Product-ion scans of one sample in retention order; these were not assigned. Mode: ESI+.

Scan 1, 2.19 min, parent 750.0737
724.9886   6; 723.9976   8; 708.0067   7; 705.9663   15; 703.9724   8; 655.9570   6; 645.0292   6; 622.0389   23; 602.0125   7; 582.0243   7; 535.0716   6; 525.8965   7; 524.8115   6; 392.2538   8; 374.9529   7; 130.0623   9; 129.0550   100; 115.0973   7

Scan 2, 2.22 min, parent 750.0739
705.9755   20; 695.9644   6; 678.0128   8; 644.9015   7; 644.0085   6; 643.9673   6; 622.0217   28; 621.8713   7; 602.0240   10; 582.0363   6; 573.8644   6; 514.8958   6; 507.8410   5; 479.8310   5; 398.8298   5; 347.0367   6; 327.1387   6; 131.0632   7; 129.0547   100; 127.0706   9; 126.0925   6; 96.9642   6

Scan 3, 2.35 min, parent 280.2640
280.2627   100; 251.1207   6; 250.9601   6; 246.9081   5; 244.9221   5; 235.1662   7; 166.9849   6; 164.1332   6; 157.0133   6; 150.0197   5; 149.0244   54; 145.0465   5; 139.1121   11; 139.0384   7; 135.1198   6; 123.0454   7; 121.0271   9; 117.0042   6; 105.0344   5; 103.0563   7; 99.0721   6; 98.0687   7

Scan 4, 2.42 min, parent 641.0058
622.0314   6; 603.0328   14; 602.0202   100; 582.0101   6; 562.0237   5; 543.8822   5; 539.9601   5; 525.0372   5; 521.9840   6; 519.0101   6; 517.9861   5; 501.9737   7; 455.9726   6; 413.9644   5; 393.9763   5; 368.9344   6; 346.1564   7; 302.9706   5; 233.9821   5; 197.0415   5; 167.1259   5; 137.0128   5

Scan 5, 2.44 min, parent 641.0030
641.0092   11; 637.9719   8; 603.0342   38; 602.9972   8; 602.0226   100; 598.8035   7; 582.0148   10; 561.9990   7; 517.9991   7; 445.0181   8; 435.9713   8; 424.4791   8; 398.9076   7; 352.0299   7; 345.2053   7; 310.9931   7; 272.1500   10; 96.9244   8

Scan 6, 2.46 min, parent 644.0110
637.9849   16; 620.0004   15; 603.0385   28; 602.0272   100; 587.7169   16; 582.0198   24; 545.4044   11; 542.0039   15; 539.9567   12; 537.9750   13; 517.9985   14; 446.9539   13; 413.8948   11; 406.0271   12; 351.2156   11; 336.8950   12; 330.9503   14; 319.0077   11; 295.1030   17; 240.9555   11

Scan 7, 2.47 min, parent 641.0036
640.9964   11; 637.9766   12; 604.0385   12; 603.0203   31; 602.0222   100; 582.0388   6; 562.0112   8; 542.0380   7; 540.0027   9; 519.9229   6; 455.9832   7; 381.0772   6; 379.9955   6; 371.8867   6; 343.2822   6; 300.9576   7; 276.0459   6; 275.1496   6

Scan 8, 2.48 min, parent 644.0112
644.0091   100; 639.9799   14; 637.9900   6; 622.0319   5; 602.0242   51; 582.0170   10; 580.1530   5; 579.9666   5; 542.0040   6; 455.9890   6; 352.9371   5; 329.1963   5; 329.0403   5; 312.0074   5; 290.0111   5; 284.0827   6; 263.0264   5; 218.0121   6; 166.9800   5

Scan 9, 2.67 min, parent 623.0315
623.0319   100; 558.0172   32; 541.0087   12; 540.0059   96; 477.9896   36; 475.9932   20; 457.9843   4; 455.9864   17; 415.9729   13; 413.9772   13; 395.9662   4; 393.9702   20; 351.9596   7; 331.9532   10; 289.9447   6; 287.9467   4

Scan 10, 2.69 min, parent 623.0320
623.0326   100; 558.0166   35; 541.0084   11; 540.0058   100; 478.9851   5; 477.9887   38; 475.9927   23; 457.9828   6; 455.9865   20; 415.9726   14; 413.9759   14; 393.9706   23; 373.9647   4; 353.9541   4; 351.9601   9; 331.9526   12; 289.9424   7; 287.9472   4

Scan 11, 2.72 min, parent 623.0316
623.0315   100; 558.0165   32; 541.0099   11; 540.0050   97; 478.9876   4; 477.9883   39; 475.9938   22; 457.9829   6; 455.9870   19; 415.9722   14; 413.9766   14; 395.9673   4; 393.9706   20; 353.9562   4; 351.9583   8; 331.9528   10; 289.9425   6; 287.9467   4

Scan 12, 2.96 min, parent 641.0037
641.0051   16; 603.0394   8; 602.0195   100; 511.1865   5; 458.1130   7; 447.1469   5; 437.0002   6; 434.2274   7; 414.9885   5; 391.2267   5; 361.1828   6; 347.1830   5; 320.2841   7; 312.1878   6; 279.1086   5; 270.9868   5; 265.1266   5; 246.9864   6; 225.0879   5; 191.1126   5

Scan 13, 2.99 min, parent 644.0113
644.0114   100; 603.0154   6; 602.0261   59; 582.0155   7; 562.0056   10; 537.1324   7; 503.1812   8; 483.2210   8; 480.0248   9; 442.9324   6; 413.0069   9; 405.0452   7; 375.2188   8; 373.9628   6; 343.1862   7; 331.2310   6; 309.0673   7; 274.9353   6; 255.2392   7; 239.0356   7; 230.9659   8; 210.1528   6

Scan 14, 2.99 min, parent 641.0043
640.9984   27; 637.9550   11; 619.9519   9; 603.0104   7; 602.0271   100; 601.9286   7; 583.1027   7; 582.0181   11; 489.3584   6; 456.9590   9; 399.0441   8; 388.9457   10; 378.8984   6; 318.9357   6; 314.9169   8; 313.2145   8; 284.0467   9; 276.2723   6; 200.1505   8; 185.0499   8

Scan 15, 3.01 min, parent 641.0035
603.0282   12; 602.0231   100; 581.9985   10; 540.0120   10; 537.9538   5; 519.9202   6; 518.0003   11; 434.9779   5; 387.0266   5; 381.1827   7; 372.2299   6; 342.2423   5; 340.8635   5; 322.2746   7; 233.0429   5; 229.0800   6; 219.1054   5; 209.0672   6; 125.9916   5

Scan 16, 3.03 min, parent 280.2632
280.2623   100; 276.1575   7; 264.2283   4; 215.1427   5; 206.1005   4; 200.1216   4; 194.1035   4; 192.0933   4; 181.0385   4; 150.0303   5; 149.0253   45; 140.1056   6; 129.0740   6; 124.0859   5; 123.1214   4; 119.0912   4; 112.0780   8; 109.1047   4; 107.0879   4

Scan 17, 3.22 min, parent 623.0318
623.0323   100; 559.0210   5; 558.0165   32; 541.0087   12; 540.0059   100; 478.9861   4; 477.9887   37; 475.9935   22; 457.9830   6; 455.9867   20; 415.9724   15; 413.9771   14; 393.9697   22; 373.9637   5; 351.9590   8; 331.9527   11; 289.9432   7; 287.9481   4; 269.9373   4

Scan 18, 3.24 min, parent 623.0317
623.0323   100; 558.0168   32; 541.0081   11; 540.0056   96; 478.9869   4; 477.9890   34; 475.9932   21; 457.9841   5; 455.9861   19; 415.9716   14; 413.9762   13; 393.9707   21; 373.9632   4; 353.9542   5; 351.9590   8; 331.9538   10; 289.9429   6

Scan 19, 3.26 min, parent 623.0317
623.0311   100; 559.0163   5; 558.0156   34; 541.0082   11; 540.0045   98; 478.9858   5; 477.9882   36; 475.9918   23; 457.9811   6; 455.9856   19; 415.9718   13; 413.9754   13; 395.9651   4; 393.9694   21; 373.9626   4; 351.9578   9; 331.9536   12; 289.9432   6

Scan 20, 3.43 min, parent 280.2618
280.2616   100; 252.2281   5; 239.1274   6; 223.1412   6; 220.0590   6; 203.0748   7; 180.0803   6; 179.0855   7; 173.1007   7; 155.1403   6; 150.0213   5; 149.0252   31; 148.0255   8; 141.0901   6; 124.0918   5; 124.0544   5; 123.1190   6; 121.0329   8; 109.1043   6; 107.0524   6; 105.0753   9; 98.0668   6

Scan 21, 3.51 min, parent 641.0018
641.0055   13; 604.0156   11; 603.0379   18; 602.0236   100; 601.9460   13; 582.0127   8; 539.9982   13; 525.2645   8; 518.0023   9; 437.1395   8; 379.1823   8; 363.0307   8; 358.9375   10; 352.1308   8; 351.9533   8; 347.0012   8; 312.1294   8; 291.0942   8; 291.0558   8; 277.0823   8; 197.0206   10; 132.1126   9

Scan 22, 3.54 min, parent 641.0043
637.9796   13; 619.9555   7; 603.0441   31; 602.0200   100; 601.9565   8; 582.0278   14; 540.0022   8; 521.1804   7; 473.9354   7; 449.1502   10; 426.2134   7; 402.0941   8; 401.1849   9; 393.9832   7; 371.1313   7; 348.9959   10; 331.2281   8; 277.0538   7; 225.0342   7; 224.1570   7; 203.1081   8; 136.0754   13

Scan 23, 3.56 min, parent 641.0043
641.0088   13; 622.0380   6; 603.0330   23; 602.0275   100; 568.1711   9; 540.0190   8; 538.0288   12; 518.0217   7; 409.0027   6; 385.1239   7; 361.2126   9; 342.8615   7; 337.1643   7; 332.9825   8; 308.2022   7; 248.0957   8; 245.1938   7; 241.0814   7; 233.0883   7; 224.9122   6; 193.0704   7; 165.0674   7

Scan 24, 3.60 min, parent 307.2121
305.1418   8; 255.0924   8; 248.0521   9; 215.1051   6; 209.0379   6; 203.0999   5; 187.1486   8; 182.9914   7; 173.0108   20; 172.9557   6; 172.0162   15; 171.0143   100; 155.0193   41; 153.0045   7; 140.1105   6; 137.0094   9; 123.9905   6; 121.0203   11; 107.0883   10; 105.0734   6; 98.0649   6; 96.0841   6

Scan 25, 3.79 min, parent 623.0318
623.0327   99; 558.0170   31; 541.0078   12; 540.0064   100; 478.9868   4; 477.9903   36; 475.9931   22; 457.9834   6; 455.9868   18; 415.9717   13; 413.9765   13; 393.9712   20; 373.9637   4; 353.9549   5; 351.9597   7; 331.9534   10; 289.9420   5

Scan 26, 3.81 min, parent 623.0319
623.0314   100; 558.0164   33; 541.0103   12; 540.0054   97; 477.9889   38; 475.9927   22; 457.9835   7; 455.9868   18; 415.9718   14; 413.9762   13; 393.9698   19; 373.9626   4; 353.9542   4; 351.9589   8; 331.9532   11; 290.9268   4; 289.9436   6

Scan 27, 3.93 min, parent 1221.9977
1222.0032   100; 1029.3215   6; 927.8619   7; 644.0151   13; 589.7808   6; 569.2418   6; 524.3248   7; 404.2155   6; 380.0657   6; 339.0999   6; 237.1212   6; 236.0643   6; 129.0586   7

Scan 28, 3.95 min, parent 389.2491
389.2482   100; 387.2349   28; 294.0864   4; 281.0605   4; 280.9561   4; 264.0782   4; 250.9966   4; 247.9318   5; 229.9270   4; 219.0752   5; 215.0217   4; 213.1692   4; 210.1301   4; 202.9799   4; 198.8365   4; 175.0418   4; 173.0941   9; 149.0258   14; 139.1084   4; 137.8997   5; 109.1047   6; 109.0605   4

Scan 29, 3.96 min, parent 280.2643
280.2639   100; 275.1611   8; 264.0993   7; 253.1266   7; 248.9836   7; 234.1307   7; 221.1199   7; 207.1068   7; 204.0959   7; 199.1448   7; 189.1704   7; 187.1481   7; 179.0788   7; 172.9538   7; 151.1199   6; 149.0241   29; 140.1062   6; 140.0177   7; 137.0574   7; 133.0703   7; 121.0283   7; 95.0887   8

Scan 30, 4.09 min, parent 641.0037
641.0031   16; 605.0475   8; 604.0082   11; 603.0193   29; 602.0238   100; 558.0243   7; 540.2562   8; 482.1898   7; 443.2739   8; 411.3777   8; 367.0007   7; 343.2057   7; 341.1005   7; 290.8904   8; 279.0476   8; 272.0120   6; 265.1464   12; 248.8988   7; 246.0783   7; 189.9558   8; 181.0177   10; 146.0617   8

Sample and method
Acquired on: impact
Run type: blank
Project: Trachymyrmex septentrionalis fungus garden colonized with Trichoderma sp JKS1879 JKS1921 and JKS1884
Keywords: Fungus garden, Trichoderma
